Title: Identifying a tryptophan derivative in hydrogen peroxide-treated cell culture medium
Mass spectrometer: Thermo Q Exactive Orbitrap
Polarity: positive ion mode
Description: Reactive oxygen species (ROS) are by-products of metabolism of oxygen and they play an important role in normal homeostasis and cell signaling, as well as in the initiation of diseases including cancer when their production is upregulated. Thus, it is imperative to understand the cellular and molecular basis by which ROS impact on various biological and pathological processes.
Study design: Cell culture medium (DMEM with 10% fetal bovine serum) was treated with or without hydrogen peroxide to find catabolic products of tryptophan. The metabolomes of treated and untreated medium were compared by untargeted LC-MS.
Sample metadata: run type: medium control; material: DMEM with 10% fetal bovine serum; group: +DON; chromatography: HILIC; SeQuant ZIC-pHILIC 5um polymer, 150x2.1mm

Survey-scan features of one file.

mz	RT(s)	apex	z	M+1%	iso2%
243.0868	241	8.2e4	-	-	-
144.1018	241	5.6e4	-	-	-
153.1028	241	5.4e4	-	-	-
175.0863	241	4.8e4	-	-	-
151.0327	242	2.0e5	-	-	-
162.1122	242	8.3e4	-	-	-
169.1198	242	6.1e4	-	-	-
98.0717	243	5.2e5	-	-	-
151.1286	243	2.8e5	-	-	-
101.0714	243	2.1e5	-	-	-
84.0562	243	2.0e5	-	-	-
140.0818	243	1.6e5	-	-	-
150.9947	243	1.1e5	-	-	-
137.0820	243	8.5e4	-	-	-
157.0970	243	6.3e4	-	-	-
128.0819	243	5.0e4	-	-	-
163.0974	243	4.5e4	-	-	-
152.0814	243	4.1e4	-	-	-
89.0758	245	5.4e4	-	-	-
168.0036	245	4.7e4	-	-	-
120.0558	246	1.3e5	-	-	-
147.0552	246	1.3e5	-	-	-
137.0708	246	5.5e4	-	-	-
193.0522	246	5.4e4	-	-	-
147.0583	246	4.3e4	-	-	-
242.2832	246	3.7e4	-	-	-
107.0706	247	3.6e5	-	-	-
175.1074	247	2.8e5	1	7	-
132.0655	247	1.3e5	-	-	-
282.1091	247	6.1e4	-	-	-
118.0687	247	4.5e4	-	-	-
299.0931	247	3.6e4	-	-	-
116.0531	249	1.6e5	-	-	-
218.0805	249	8.5e4	-	-	-
196.1537	249	7.5e4	-	-	-
192.0683	249	6.4e4	-	-	-
246.0996	249	3.7e4	-	-	-
170.1269	250	1.3e5	-	-	-
166.0863	250	5.6e4	-	-	-
180.1015	251	1.5e5	-	-	-
206.1380	251	1.2e5	-	-	-
105.0485	251	6.1e4	-	-	-
144.9275	251	3.9e4	-	-	-
174.0216	252	4.9e5	-	-	-
89.0754	252	5.5e4	-	-	-
178.0286	254	3.9e5	-	-	-
183.9881	254	3.9e5	-	-	-
133.0970	254	3.6e5	-	-	-
151.1970	254	1.0e5	-	-	-
134.0811	254	5.8e4	-	-	-
168.2410	254	4.3e4	-	-	-
181.1079	255	4.5e5	1	7	-
440.9928	255	3.8e5	-	-	-
194.0806	255	2.8e5	-	-	-
346.9249	255	1.8e5	-	-	-
161.0706	255	1.0e5	-	-	-
88.0399	255	8.7e4	-	-	-
284.9777	255	7.1e4	-	-	-
151.0633	256	2.6e5	1	10	-
237.9103	256	9.7e4	-	-	-
225.9934	256	4.9e4	-	-	-
147.0123	256	3.9e4	-	-	-
151.1306	257	2.6e5	-	-	-
145.0143	257	7.4e4	-	-	-
344.9268	259	3.7e5	-	-	-
442.9906	259	1.8e5	-	-	-
136.0616	259	1.5e5	-	-	-
386.9374	259	1.4e5	-	-	-
130.9666	259	1.4e5	-	-	-
142.0973	259	1.1e5	-	-	-
441.9959	259	4.2e4	-	-	-
202.1067	259	4.0e4	-	-	-
469.0241	259	3.8e4	-	-	-
131.1091	260	1.9e5	-	-	-
105.0338	260	3.9e4	-	-	-
131.0537	262	2.1e5	-	-	-
152.0702	262	1.5e5	-	-	-
88.0910	262	7.6e4	-	-	-
144.9494	262	6.8e4	-	-	-
103.9555	262	6.7e4	-	-	-
123.0299	263	2.4e5	-	-	-
88.0611	263	7.5e4	-	-	-
132.9646	263	6.8e4	-	-	-
70.0657	263	5.9e4	-	-	-
146.9475	263	4.1e4	-	-	-
241.0788	263	3.7e4	-	-	-
172.1075	264	2.1e5	-	-	-
132.0784	264	8.3e4	-	-	-
388.9351	264	7.0e4	-	-	-
164.0913	264	4.1e4	-	-	-
114.0552	266	2.1e5	-	-	-
261.1548	267	8.6e4	-	-	-
180.0650	267	5.9e4	-	-	-
402.2107	267	5.7e4	-	-	-
135.1167	267	5.2e4	-	-	-
90.0684	267	4.5e4	-	-	-
372.9580	267	3.9e4	-	-	-
72.0450	268	4.9e5	-	-	-
279.0900	268	2.1e5	1	16	-
131.0541	268	2.1e5	-	-	-
